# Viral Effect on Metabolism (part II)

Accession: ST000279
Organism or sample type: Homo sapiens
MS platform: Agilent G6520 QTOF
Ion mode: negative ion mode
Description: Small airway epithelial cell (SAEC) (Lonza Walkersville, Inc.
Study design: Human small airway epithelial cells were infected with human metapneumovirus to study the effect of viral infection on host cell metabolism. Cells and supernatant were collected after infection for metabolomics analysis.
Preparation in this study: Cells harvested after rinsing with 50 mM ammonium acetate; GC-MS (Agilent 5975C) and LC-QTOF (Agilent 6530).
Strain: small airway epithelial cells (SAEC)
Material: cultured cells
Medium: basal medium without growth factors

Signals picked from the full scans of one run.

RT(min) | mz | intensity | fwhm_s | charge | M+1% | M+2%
1.79 | 757.441 | 1.9e3 | 5 | - | - | -
1.79 | 773.467 | 1.7e3 | 10 | - | - | -
1.79 | 633.394 | 1.7e3 | 8 | - | - | -
1.79 | 503.279 | 1.7e3 | 14 | - | - | -
1.79 | 590.348 | 1.6e3 | 9 | - | - | -
1.79 | 623.370 | 1.5e3 | 8 | - | - | -
1.79 | 430.252 | 1.5e3 | 5 | - | - | -
1.79 | 636.365 | 1.5e3 | 14 | - | - | -
1.79 | 538.326 | 1.5e3 | 18 | - | - | -
1.79 | 557.314 | 1.4e3 | 13 | - | - | -
1.79 | 639.382 | 1.4e3 | 8 | - | - | -
1.79 | 580.348 | 1.4e3 | 6 | - | - | -
1.79 | 237.090 | 1.3e3 | 44 | - | - | -
1.79 | 643.406 | 1.3e3 | 9 | - | - | -
1.79 | 756.539 | 1.3e3 | 14 | 1 | 53 | -
1.79 | 624.388 | 1.2e3 | 6 | - | - | -
1.79 | 629.364 | 1.2e3 | 10 | - | - | -
1.79 | 777.431 | 1.1e3 | 10 | - | - | -
1.79 | 289.121 | 1.0e3 | 10 | - | - | -
1.80 | 698.547 | 2.7e3 | 16 | - | - | -
1.80 | 334.143 | 2.3e3 | 7 | - | - | -
1.80 | 257.047 | 2.2e3 | 20 | - | - | -
1.80 | 616.467 | 2.2e3 | 5 | 1 | 52 | -
1.80 | 263.103 | 1.9e3 | 15 | - | - | -
1.80 | 488.272 | 1.8e3 | 5 | - | - | -
1.80 | 404.234 | 1.7e3 | 22 | - | - | -
1.80 | 515.289 | 1.7e3 | 6 | - | - | -
1.80 | 234.050 | 1.7e3 | 8 | - | - | -
1.80 | 556.323 | 1.7e3 | 8 | - | - | -
1.80 | 583.349 | 1.6e3 | 24 | - | - | -
1.80 | 460.286 | 1.5e3 | 12 | - | - | -
1.80 | 617.362 | 1.5e3 | 12 | - | - | -
1.80 | 783.457 | 1.5e3 | 6 | - | - | -
1.80 | 457.281 | 1.4e3 | 25 | - | - | -
1.80 | 491.295 | 1.4e3 | 13 | - | - | -
1.80 | 420.250 | 1.4e3 | 13 | - | - | -
1.80 | 661.379 | 1.4e3 | 9 | - | - | -
1.80 | 444.258 | 1.4e3 | 8 | - | - | -
1.80 | 477.305 | 1.4e3 | 10 | - | - | -
1.80 | 739.485 | 1.4e3 | 9 | - | - | -
1.80 | 287.101 | 1.3e3 | 12 | - | - | -
1.80 | 521.302 | 1.3e3 | 6 | - | - | -
1.80 | 499.290 | 1.2e3 | 7 | - | - | -
1.80 | 428.266 | 1.2e3 | 9 | - | - | -
1.80 | 458.273 | 1.2e3 | 4 | - | - | -
1.80 | 531.295 | 1.1e3 | 21 | - | - | -
1.80 | 756.550 | 1.1e3 | 9 | 1 | 62 | -
1.80 | 574.313 | 1.1e3 | 9 | - | - | -
1.80 | 729.430 | 1.1e3 | 20 | - | - | -
1.80 | 545.298 | 1.1e3 | 12 | - | - | -
1.80 | 584.343 | 1.1e3 | 21 | - | - | -
1.80 | 618.345 | 1.1e3 | 6 | - | - | -
1.80 | 932.598 | 1.0e3 | 13 | - | - | -
1.80 | 753.513 | 1.0e3 | 10 | - | - | -
1.80 | 664.370 | 9.9e2 | 4 | - | - | -
1.80 | 906.580 | 9.9e2 | 13 | 1 | 69 | -
1.82 | 735.532 | 2.5e3 | 11 | - | - | -
1.82 | 738.505 | 2.3e3 | 12 | - | - | -
1.82 | 408.280 | 2.3e3 | 18 | - | - | -
1.82 | 334.146 | 2.3e3 | 18 | - | - | -
1.82 | 592.333 | 2.1e3 | 16 | - | - | -
1.82 | 625.391 | 2.0e3 | 12 | - | - | -
1.82 | 752.542 | 2.0e3 | 23 | - | - | -
1.82 | 192.070 | 1.9e3 | 27 | - | - | -
1.82 | 261.128 | 1.8e3 | 28 | - | - | -
1.82 | 637.361 | 1.5e3 | 14 | - | - | -
1.82 | 132.997 | 1.4e3 | 45 | - | - | -
1.82 | 775.439 | 1.4e3 | 12 | - | - | -
1.82 | 733.544 | 1.4e3 | 9 | - | - | -
1.82 | 554.338 | 1.3e3 | 4 | - | - | -
1.82 | 495.282 | 1.2e3 | 26 | - | - | -
1.82 | 543.300 | 1.2e3 | 19 | - | - | -
1.82 | 740.501 | 1.1e3 | 26 | - | - | -
1.82 | 464.279 | 1.1e3 | 9 | - | - | -
1.82 | 369.103 | 1.0e3 | 22 | - | - | -
1.84 | 475.304 | 2.9e3 | 20 | - | - | -
1.84 | 489.294 | 2.8e3 | 13 | - | - | -
1.84 | 794.950 | 2.7e3 | 6 | - | - | -
1.84 | 361.191 | 1.8e3 | 13 | - | - | -
1.84 | 894.944 | 1.8e3 | 5 | - | - | -
1.84 | 529.288 | 1.7e3 | 8 | - | - | -
1.84 | 472.256 | 1.7e3 | 12 | - | - | -
1.84 | 700.526 | 1.5e3 | 10 | - | - | -
1.84 | 430.975 | 1.4e3 | 11 | - | - | -
1.84 | 486.255 | 1.2e3 | 8 | - | - | -
1.84 | 603.349 | 1.2e3 | 19 | - | - | -
1.84 | 392.239 | 1.2e3 | 18 | - | - | -
1.84 | 383.125 | 1.1e3 | 13 | - | - | -
1.84 | 726.511 | 1.0e3 | 15 | - | - | -
1.84 | 697.300 | 1.0e3 | 15 | - | - | -
1.84 | 786.507 | 1.0e3 | 9 | - | - | -
1.84 | 542.328 | 1.0e3 | 13 | - | - | -
1.84 | 480.970 | 9.9e2 | 6 | - | - | -
1.85 | 315.284 | 2.4e3 | 5 | - | - | -
1.85 | 594.961 | 2.1e3 | 8 | - | - | -
1.85 | 289.076 | 1.4e3 | 11 | - | - | -
1.85 | 345.088 | 1.4e3 | 20 | - | - | -
1.85 | 815.545 | 1.2e3 | 6 | - | - | -
1.85 | 505.277 | 1.2e3 | 20 | - | - | -
1.85 | 364.237 | 1.2e3 | 14 | - | - | -
1.85 | 497.284 | 1.2e3 | 13 | - | - | -
1.85 | 758.564 | 1.0e3 | 11 | - | - | -
1.85 | 194.986 | 9.9e2 | 12 | - | - | -
1.87 | 807.594 | 1.9e3 | 15 | - | - | -
1.87 | 517.290 | 1.9e3 | 15 | - | - | -
1.87 | 134.973 | 1.3e3 | 27 | - | - | -
1.87 | 265.144 | 1.2e3 | 13 | - | - | -
1.87 | 388.137 | 1.2e3 | 13 | - | - | -
1.87 | 406.247 | 1.2e3 | 26 | - | - | -
1.87 | 782.535 | 1.1e3 | 10 | - | - | -
1.87 | 287.225 | 9.9e2 | 6 | - | - | -
1.89 | 188.939 | 2.9e3 | 23 | - | - | -
1.89 | 487.284 | 2.5e3 | 22 | - | - | -
1.89 | 539.521 | 2.4e3 | 24 | - | - | -
1.89 | 508.472 | 1.5e3 | 26 | - | - | -
1.89 | 843.590 | 1.4e3 | 15 | - | - | -
1.89 | 570.464 | 1.4e3 | 8 | - | - | -
1.89 | 599.510 | 1.3e3 | 6 | - | - | -
1.89 | 501.280 | 1.3e3 | 6 | - | - | -
1.89 | 830.606 | 1.3e3 | 35 | - | - | -
1.89 | 237.094 | 1.2e3 | 6 | - | - | -
1.89 | 61.988 | 1.2e3 | 8 | - | - | -
1.89 | 621.358 | 1.1e3 | 17 | - | - | -
1.90 | 682.588 | 2.3e3 | 23 | - | - | -
1.90 | 204.913 | 2.2e3 | 22 | - | - | -
1.90 | 470.253 | 1.8e3 | 11 | - | - | -
1.90 | 494.299 | 1.6e3 | 24 | - | - | -
1.90 | 529.294 | 1.3e3 | 13 | - | - | -
1.90 | 513.290 | 1.1e3 | 13 | - | - | -
1.90 | 1062.018 | 9.8e2 | 17 | - | - | -
1.92 | 435.284 | 2.4e3 | 18 | - | - | -
1.92 | 599.378 | 2.1e3 | 18 | 1 | 53 | -
1.92 | 684.596 | 1.7e3 | 22 | - | - | -
1.92 | 304.170 | 1.6e3 | 31 | - | - | -
1.92 | 680.578 | 1.2e3 | 8 | - | - | -
1.94 | 234.047 | 1.3e3 | 9 | - | - | -
1.94 | 430.251 | 9.9e2 | 8 | - | - | -
1.95 | 591.337 | 2.5e3 | 25 | - | - | -
1.95 | 644.595 | 1.7e3 | 23 | - | - | -
1.95 | 565.323 | 1.2e3 | 13 | - | - | -
1.95 | 683.591 | 1.1e3 | 25 | - | - | -
1.95 | 364.233 | 1.1e3 | 15 | - | - | -
1.97 | 699.500 | 1.4e3 | 8 | - | - | -
1.97 | 462.285 | 1.3e3 | 11 | - | - | -
1.99 | 807.586 | 1.5e3 | 14 | - | - | -
1.99 | 94.981 | 1.1e3 | 28 | - | - | -
2.00 | 534.487 | 2.9e3 | 26 | 1 | 44 | -
2.00 | 648.626 | 2.3e3 | 21 | - | - | -
2.00 | 309.254 | 2.1e3 | 13 | - | - | -
2.00 | 460.301 | 1.2e3 | 15 | - | - | -
2.00 | 570.473 | 1.0e3 | 6 | - | - | -
2.02 | 267.265 | 1.1e3 | 6 | - | - | -
2.02 | 233.183 | 1.0e3 | 9 | - | - | -
2.04 | 463.299 | 1.7e3 | 11 | - | - | -
2.04 | 447.327 | 1.3e3 | 8 | - | - | -
2.04 | 279.126 | 1.3e3 | 18 | - | - | -
2.05 | 166.049 | 1.7e3 | 22 | - | - | -
2.05 | 149.010 | 1.3e3 | 21 | - | - | -
2.05 | 261.125 | 1.3e3 | 18 | - | - | -
2.05 | 756.529 | 1.1e3 | 7 | - | - | -
2.05 | 758.551 | 1.1e3 | 10 | - | - | -
2.07 | 316.292 | 2.2e3 | 18 | - | - | -
2.07 | 706.633 | 1.9e3 | 21 | 1 | 60 | -
2.07 | 396.347 | 1.4e3 | 21 | - | - | -
2.07 | 297.047 | 1.3e3 | 28 | - | - | -
2.09 | 399.312 | 2.1e3 | 19 | - | - | -
2.09 | 375.310 | 1.7e3 | 18 | - | - | -
2.09 | 758.561 | 1.3e3 | 15 | - | - | -
2.09 | 517.286 | 1.1e3 | 10 | - | - | -
2.09 | 510.487 | 1.0e3 | 24 | - | - | -
2.10 | 401.324 | 2.3e3 | 21 | - | - | -
2.10 | 242.178 | 2.1e3 | 16 | - | - | -
2.10 | 309.258 | 1.8e3 | 10 | - | - | -
2.10 | 61.989 | 1.2e3 | 19 | - | - | -
2.10 | 737.524 | 1.1e3 | 9 | - | - | -
2.10 | 267.259 | 1.0e3 | 11 | - | - | -
2.10 | 205.058 | 1.0e3 | 7 | - | - | -
2.14 | 598.538 | 2.9e3 | 21 | - | - | -
2.14 | 343.320 | 2.7e3 | 16 | - | - | -
2.14 | 399.309 | 2.1e3 | 11 | - | - | -
2.14 | 313.273 | 1.7e3 | 9 | - | - | -
2.14 | 225.083 | 1.6e3 | 17 | - | - | -
2.14 | 387.310 | 1.3e3 | 31 | - | - | -
2.14 | 417.266 | 1.3e3 | 8 | - | - | -
2.14 | 984.999 | 1.2e3 | 9 | - | - | -
2.14 | 91.023 | 1.0e3 | 18 | - | - | -
2.15 | 308.293 | 1.4e3 | 18 | - | - | -
2.15 | 85.029 | 1.4e3 | 16 | - | - | -
2.15 | 594.507 | 1.3e3 | 19 | - | - | -
2.15 | 267.093 | 1.1e3 | 15 | - | - | -
2.17 | 373.293 | 3.0e3 | 19 | 1 | 34 | -
2.17 | 385.071 | 2.4e3 | 13 | - | - | -
2.17 | 265.253 | 2.4e3 | 18 | - | - | -
2.17 | 354.853 | 1.3e3 | 28 | - | - | -
2.17 | 529.461 | 1.2e3 | 16 | - | - | -
2.17 | 221.165 | 1.2e3 | 17 | - | - | -
2.17 | 402.134 | 1.1e3 | 6 | - | - | -
2.17 | 651.519 | 1.0e3 | 20 | - | - | -
2.19 | 148.040 | 1.3e3 | 19 | - | - | -
2.19 | 115.040 | 1.1e3 | 24 | - | - | -
